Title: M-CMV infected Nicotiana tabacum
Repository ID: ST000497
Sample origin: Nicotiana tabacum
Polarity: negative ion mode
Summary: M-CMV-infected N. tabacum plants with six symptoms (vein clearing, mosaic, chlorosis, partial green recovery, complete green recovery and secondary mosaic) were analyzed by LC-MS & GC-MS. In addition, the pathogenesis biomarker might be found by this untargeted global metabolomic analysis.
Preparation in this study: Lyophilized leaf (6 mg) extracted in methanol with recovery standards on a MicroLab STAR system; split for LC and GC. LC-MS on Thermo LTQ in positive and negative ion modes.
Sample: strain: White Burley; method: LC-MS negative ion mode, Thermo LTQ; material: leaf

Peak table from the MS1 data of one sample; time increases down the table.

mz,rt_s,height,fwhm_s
111.1,24,1.4e3,12
178.2,32,1.1e3,6
612.9,33,6.1e3,2
596.5,33,3.3e3,1
597.0,33,1.7e3,2
598.1,33,1.2e3,1
252.7,33,9.3e2,3
405.0,34,5.6e3,2
421.0,34,3.7e3,2
391.1,34,3.3e3,6
407.0,34,3.0e3,3
427.1,34,1.2e3,2
638.1,34,8.8e2,2
435.9,34,8.2e2,3
85.1,34,1.6e3,3
294.9,36,4.2e3,1
321.0,36,1.1e3,2
130.3,36,7.2e3,2
300.1,36,6.7e3,2
301.0,36,5.0e3,6
552.6,36,4.8e3,1
425.1,36,1.5e3,2
450.9,37,5.1e3,3
110.3,37,4.1e3,4
159.0,37,3.2e3,2
480.6,37,2.8e3,1
160.1,37,2.7e3,1
188.1,37,2.7e3,2
279.9,37,4.2e3,2
241.1,37,3.6e3,2
187.0,37,2.6e3,2
303.0,37,7.5e3,2
551.7,37,7.0e3,2
492.9,37,5.4e3,2
376.0,37,4.8e3,3
186.0,37,4.7e3,2
481.9,37,4.6e3,2
169.0,38,7.2e3,2
385.0,38,5.6e3,2
802.9,38,5.1e3,3
